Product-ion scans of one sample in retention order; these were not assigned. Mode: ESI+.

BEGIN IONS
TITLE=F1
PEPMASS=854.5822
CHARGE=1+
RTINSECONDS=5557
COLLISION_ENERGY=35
838.5126 51
837.2711 100
811.7653 9
750.4208 6
711.1251 6
705.0562 3
685.2851 4
573.1746 8
486.3155 5
375.3946 4
319.2660 4
265.1179 7
END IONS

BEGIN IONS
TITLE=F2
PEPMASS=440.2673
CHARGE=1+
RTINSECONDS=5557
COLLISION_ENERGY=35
423.3231 18
422.1417 100
408.9805 9
405.2491 15
403.9316 9
387.2508 24
353.8992 26
353.2271 14
347.1223 24
346.2816 6
342.3241 8
335.3619 20
328.6531 68
309.2035 54
305.3264 13
294.9125 13
294.1243 21
277.1242 49
267.2899 14
265.1418 10
259.2491 39
239.2454 30
203.1557 16
172.9321 26
163.1377 19
146.9839 9
END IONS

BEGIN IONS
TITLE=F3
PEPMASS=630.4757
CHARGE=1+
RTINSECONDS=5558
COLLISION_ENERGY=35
613.4487 100
612.6498 10
611.7297 18
587.6047 15
525.2994 13
491.5458 15
455.1673 78
427.0289 8
414.9949 6
397.3510 22
385.4695 32
338.7530 10
281.0098 4
219.0557 18
END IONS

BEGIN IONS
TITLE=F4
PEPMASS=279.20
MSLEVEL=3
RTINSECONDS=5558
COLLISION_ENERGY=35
261.3048 100
243.2495 19
237.2088 10
235.1803 5
233.1714 6
222.9761 4
221.0972 36
215.1346 5
203.0390 30
183.0813 12
177.0576 4
168.9973 18
154.9839 13
147.0728 5
109.0717 20
END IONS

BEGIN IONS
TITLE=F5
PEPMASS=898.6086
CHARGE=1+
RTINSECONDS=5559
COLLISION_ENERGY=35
882.4779 100
881.2327 21
838.7701 5
755.3755 6
734.6596 4
476.3856 4
319.2864 3
310.0245 3
291.2543 9
264.7560 5
END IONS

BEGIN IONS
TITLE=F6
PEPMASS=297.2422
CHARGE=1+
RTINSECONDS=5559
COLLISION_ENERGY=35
279.1225 100
239.1096 10
139.0559 4
END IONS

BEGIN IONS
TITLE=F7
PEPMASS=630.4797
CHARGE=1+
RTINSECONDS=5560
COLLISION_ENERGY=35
613.2756 100
576.8974 7
524.9450 3
473.2569 7
455.2234 36
415.3769 16
397.1808 8
351.2161 4
349.1798 6
327.2847 5
264.9768 6
245.2234 3
237.2462 4
220.9409 4
END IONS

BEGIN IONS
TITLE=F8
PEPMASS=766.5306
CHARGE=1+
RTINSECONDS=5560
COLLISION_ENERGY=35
749.4398 100
738.6860 10
705.2467 4
614.8112 3
343.3992 4
335.1431 13
291.1729 13
265.2439 5
233.0581 3
END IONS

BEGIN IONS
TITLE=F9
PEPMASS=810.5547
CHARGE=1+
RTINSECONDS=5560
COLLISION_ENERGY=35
793.5164 100
775.2584 17
749.1194 3
726.9461 14
708.6086 5
705.0598 5
664.1174 4
643.0345 5
567.3253 3
536.3832 10
510.9350 11
469.2530 5
441.1515 8
431.2380 6
335.1519 6
291.3620 6
262.9391 13
END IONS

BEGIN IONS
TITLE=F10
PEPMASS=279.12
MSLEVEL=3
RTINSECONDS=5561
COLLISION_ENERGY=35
261.3710 100
243.0770 29
237.1942 34
221.1392 98
219.2122 12
202.9778 39
201.3072 10
199.0792 7
197.1017 11
195.1089 9
193.0599 12
187.0959 10
179.1893 7
175.1288 7
168.8910 42
167.2102 8
163.1590 14
154.6069 10
152.9381 14
151.2820 10
149.0121 17
135.1002 12
133.0979 8
131.1405 14
121.0398 10
110.6324 11
109.0066 14
105.1413 9
END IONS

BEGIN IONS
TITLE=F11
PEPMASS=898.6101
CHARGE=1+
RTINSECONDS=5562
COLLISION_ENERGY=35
882.4427 100
881.5203 98
838.6320 11
837.0375 8
794.3408 3
756.4493 4
731.3679 4
638.7366 3
558.0840 5
511.4153 3
485.2847 6
484.0654 4
476.3186 3
467.1748 5
440.9828 7
425.1273 4
424.2602 4
397.4081 4
355.3034 8
353.2753 6
325.8906 4
323.3215 7
309.0447 4
307.1815 9
299.9423 3
292.2333 12
291.2914 8
265.0307 3
END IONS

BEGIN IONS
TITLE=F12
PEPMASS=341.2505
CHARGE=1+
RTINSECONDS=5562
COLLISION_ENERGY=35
323.2373 100
305.2870 10
299.2422 3
247.1417 6
187.1851 4
173.1241 3
169.1118 3
148.9868 4
END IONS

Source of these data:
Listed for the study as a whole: food metagenome, blank sample
Acquired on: LTQ-FT (Thermo Fisher Scientific)
Run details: food: Yogurt; organism: food metagenome
Data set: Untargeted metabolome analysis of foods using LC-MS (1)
